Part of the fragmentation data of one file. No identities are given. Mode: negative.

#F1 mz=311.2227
ions <- data.frame(mass = c(227.0334, 211.0467, 143.0473, 199.0326, 155.0564, 141.0352, 171.0480, 183.0598, 255.0235, 239.0305, 282.0177, 283.0297, 132.0243, 167.0505, 226.0290, 134.0061, 254.0305, 182.0351, 160.9909, 237.0237, 223.1703, 106.0098, 129.0373, 210.0394, 253.0526, 133.0275, 280.0271, 154.0459),
  rel_int = c(100, 70, 67, 64, 49, 46, 43, 43, 42, 31, 30, 27, 22, 19, 18, 17, 17, 16, 16, 15, 14, 14, 12, 12, 11, 10, 9, 9))

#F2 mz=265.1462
ions <- data.frame(mass = c(223.0415, 209.0758, 195.0412, 180.0746, 253.1099, 168.0847, 225.1049),
  rel_int = c(100, 81, 72, 62, 49, 35, 35))

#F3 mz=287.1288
ions <- data.frame(mass = c(174.1500, 264.0808),
  rel_int = c(100, 55))

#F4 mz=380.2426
ions <- data.frame(mass = c(277.1772, 193.1302),
  rel_int = c(100, 42))

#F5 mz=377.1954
ions <- data.frame(mass = c(171.1032, 137.1199, 323.1404, 183.1412, 193.0876, 201.1129, 201.0932, 191.0789, 245.1110, 277.1850, 125.1067, 247.2201, 194.0949, 149.0971, 322.9940, 241.1206, 119.0920, 130.9708, 150.0682, 208.0822, 233.1267, 127.1172, 266.1321, 277.0868, 195.1378, 250.8585, 119.0483, 168.0648),
  rel_int = c(100, 35, 31, 28, 28, 16, 13, 12, 10, 10, 9, 8, 8, 8, 8, 7, 7, 7, 7, 7, 6, 6, 6, 6, 5, 5, 5, 5))

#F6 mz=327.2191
ions <- data.frame(mass = c(141.0956, 137.0611),
  rel_int = c(100, 67))

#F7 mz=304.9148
ions <- data.frame(mass = c(157.0357, 130.9674, 156.0376, 102.9748, 115.0224, 141.0109, 164.9421),
  rel_int = c(100, 26, 23, 22, 20, 10, 8))

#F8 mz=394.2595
ions <- data.frame(mass = c(118.0532, 203.1037, 208.1641, 172.0762, 203.9235, 179.1497, 211.1469, 100.0381, 182.1559, 223.1575),
  rel_int = c(100, 54, 42, 41, 36, 34, 34, 31, 31, 31))

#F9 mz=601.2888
ions <- data.frame(mass = c(151.1152, 169.1227, 195.1122, 374.0853, 280.0426, 197.1374, 167.1092, 137.0612, 485.3154, 237.1250, 177.0925, 123.0858, 284.0391, 483.3046),
  rel_int = c(100, 33, 13, 12, 12, 12, 10, 9, 8, 8, 7, 6, 6, 5))

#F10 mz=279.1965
ions <- data.frame(mass = c(211.0427, 167.0616, 239.0455),
  rel_int = c(100, 54, 37))

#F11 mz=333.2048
ions <- data.frame(mass = c(175.1655, 147.0857, 317.1006, 141.0915, 225.1884, 201.1236, 223.1684, 187.1477),
  rel_int = c(100, 78, 64, 52, 44, 43, 40, 38))

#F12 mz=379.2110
ions <- data.frame(mass = c(223.1844, 193.0834, 243.1351, 221.1660, 201.1100, 242.1380, 241.1082, 245.2060, 173.1375, 277.1815, 175.1525, 241.1300, 275.2142, 164.0800, 191.0761, 141.0889, 273.1583, 183.1386, 219.1060, 241.1729, 220.0117, 203.0999, 245.1620, 268.0583, 127.1159, 237.8100, 304.1379, 213.1609),
  rel_int = c(100, 27, 20, 20, 17, 15, 12, 11, 10, 10, 9, 9, 9, 9, 9, 8, 8, 7, 7, 7, 7, 6, 6, 6, 5, 5, 5, 5))

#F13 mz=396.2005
ions <- data.frame(mass = c(339.1741),
  rel_int = c(100))

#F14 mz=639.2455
ions <- data.frame(mass = c(398.1530, 152.0722, 383.1312, 410.1518, 370.1561, 122.0628, 354.1256, 382.1224, 368.1416, 563.2324, 516.1989, 545.2260, 503.1992, 283.1089, 535.2422, 395.1295, 383.0805, 395.9872, 475.1992, 501.1912, 489.1938, 473.2103, 519.2075, 548.2045, 239.1245, 134.0664, 136.0756, 397.1417),
  rel_int = c(100, 73, 44, 37, 37, 30, 26, 24, 20, 20, 20, 16, 14, 12, 11, 10, 10, 10, 10, 10, 9, 9, 9, 9, 8, 8, 8, 8))

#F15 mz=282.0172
ions <- data.frame(mass = c(168.0265, 197.0276, 153.0395, 140.0286, 194.0435, 181.0383, 172.0184, 165.0390, 156.0205, 253.0155, 142.0476, 185.0272, 117.0418, 227.0398, 119.0150, 247.8664, 196.0146, 152.0267, 138.0442, 136.0299, 209.0309, 128.0290, 148.0141, 116.0236, 211.0258, 193.0393),
  rel_int = c(100, 85, 80, 75, 72, 53, 43, 37, 37, 37, 31, 31, 29, 26, 25, 25, 25, 21, 20, 18, 18, 17, 17, 16, 14, 11))

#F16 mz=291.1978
ions <- data.frame(mass = c(177.1018, 169.0313, 221.7865, 252.1153, 112.9532, 145.9618, 130.1078, 143.0865, 157.8198, 133.0779, 148.9734, 256.7923, 187.8875, 226.1019),
  rel_int = c(100, 83, 82, 75, 69, 66, 62, 62, 58, 57, 54, 54, 52, 51))

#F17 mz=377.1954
ions <- data.frame(mass = c(197.1243, 201.1236, 193.1000, 135.1306, 171.1145, 209.1682, 141.0977, 163.1178, 102.0609, 215.1105, 216.1817, 195.0951, 147.0898, 223.1699, 145.9205, 350.6624, 211.2223, 219.1101, 127.1180, 125.0979, 220.1866, 215.0466, 328.7720, 251.1496, 165.0645, 195.1866, 185.1200, 289.6935),
  rel_int = c(100, 100, 77, 66, 65, 52, 45, 42, 39, 34, 31, 30, 28, 28, 24, 24, 24, 23, 22, 22, 21, 21, 21, 20, 20, 19, 18, 17))

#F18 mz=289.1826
ions <- data.frame(mass = c(100.7687, 263.7821, 147.0944),
  rel_int = c(100, 82, 73))

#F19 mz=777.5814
ions <- data.frame(mass = c(113.0258, 101.0268, 471.3537, 131.0339, 125.0312, 143.0337, 155.0411, 389.9211, 161.0430, 197.1251, 138.8608, 211.1411, 199.8131, 453.3625, 285.0499, 677.4293, 302.2233, 500.0077, 549.2364, 284.1834, 610.3582, 629.3823, 221.1663),
  rel_int = c(100, 51, 16, 14, 13, 11, 9, 4, 3, 3, 3, 3, 3, 3, 3, 3, 3, 2, 2, 2, 2, 2, 2))

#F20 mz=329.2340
ions <- data.frame(mass = c(176.1322, 223.0531),
  rel_int = c(100, 43))

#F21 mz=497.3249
ions <- data.frame(mass = c(197.1917, 153.0028, 225.2247, 269.1415, 271.1775, 224.2172, 223.2020, 187.1031, 125.1047, 116.9323, 295.2290, 270.2329, 183.1425),
  rel_int = c(100, 64, 51, 30, 27, 24, 22, 21, 20, 16, 13, 12, 10))

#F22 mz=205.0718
ions <- data.frame(mass = c(166.2948, 184.4770, 169.6439, 110.8551),
  rel_int = c(100, 95, 90, 38))

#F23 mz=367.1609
ions <- data.frame(mass = c(134.0362, 137.0236, 108.0237, 193.0575, 133.0325, 101.0310, 222.1345, 131.0490, 197.8614, 271.0851, 135.0546, 113.0238, 186.2008, 143.0561, 152.0127, 144.0530, 161.0193, 163.0470, 321.9657, 136.0865, 223.0952, 146.0674, 191.0308, 168.0785, 139.9570, 304.8031, 113.0665, 117.0418),
  rel_int = c(100, 34, 20, 11, 9, 7, 5, 5, 5, 5, 4, 4, 4, 4, 4, 4, 3, 3, 3, 3, 3, 3, 3, 3, 3, 2, 2, 2))

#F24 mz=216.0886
ions <- data.frame(mass = c(144.0652),
  rel_int = c(100))

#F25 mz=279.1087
ions <- data.frame(mass = c(264.8211, 187.0609, 117.0558, 132.9602, 170.9727, 109.1157, 179.7826, 127.1505, 199.8377, 216.7534, 236.8365),
  rel_int = c(100, 67, 64, 60, 55, 45, 45, 34, 29, 29, 26))

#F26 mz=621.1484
ions <- data.frame(mass = c(137.0244, 175.0326, 163.0442, 159.0090, 119.0560, 271.1055, 309.1163, 267.0796, 217.0363, 177.0239, 101.0230, 299.0137),
  rel_int = c(100, 5, 5, 4, 4, 4, 3, 2, 2, 2, 2, 2))

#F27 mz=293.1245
ions <- data.frame(mass = c(131.0678, 133.0678, 161.0633, 131.1184, 113.0471, 112.0237, 154.8116, 134.0062, 175.0269, 114.0616, 119.0483, 121.0385, 134.0671, 151.0433, 132.0573, 109.0373, 144.0600, 220.0564, 206.9485, 245.2267, 107.0525, 148.0870, 190.1198, 151.0862, 285.9331, 117.0418, 132.1227, 223.1301),
  rel_int = c(100, 33, 18, 14, 9, 7, 7, 6, 6, 5, 5, 5, 5, 4, 4, 4, 4, 3, 3, 3, 3, 3, 3, 3, 3, 3, 3, 3))

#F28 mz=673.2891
ions <- data.frame(mass = c(185.0224, 141.0339, 163.0406, 119.0467, 170.9954, 242.0491, 177.0526, 322.1320, 345.1599, 201.0257, 227.0476, 359.0876, 199.0361, 189.0928, 135.0442, 283.0256, 194.0963, 215.0382, 312.1118, 118.0432, 167.0404, 478.1390, 323.1747, 149.0590, 179.0294, 145.0245, 117.0323, 341.0938),
  rel_int = c(100, 30, 18, 17, 9, 7, 6, 6, 6, 6, 5, 5, 5, 5, 5, 5, 5, 5, 4, 4, 4, 4, 4, 4, 4, 3, 3, 3))

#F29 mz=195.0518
ions <- data.frame(mass = c(112.9031, 139.1033, 192.8151, 184.0564, 153.1432, 121.1248, 126.1350, 149.1071, 110.0264, 137.0611, 187.2019, 165.1614, 167.0616, 171.1154, 153.1108, 110.0581, 118.1304, 188.1311),
  rel_int = c(100, 92, 84, 82, 76, 72, 72, 70, 69, 69, 69, 66, 65, 65, 63, 61, 58, 58))

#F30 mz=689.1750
ions <- data.frame(mass = c(163.0366, 185.0256, 195.0489, 227.0337, 145.0294, 119.0511, 159.0490, 205.0521, 363.0686, 199.0385, 141.0355, 235.0644, 201.0172, 129.0190, 133.0591, 179.0560, 117.0343, 161.0596, 299.0222, 326.9296, 150.0575, 301.0448, 165.0470, 219.0996, 271.1017, 271.0258, 101.0318, 128.0738),
  rel_int = c(100, 98, 96, 78, 77, 77, 70, 54, 39, 38, 29, 23, 23, 21, 21, 21, 19, 19, 17, 14, 12, 11, 11, 10, 10, 9, 9, 8))
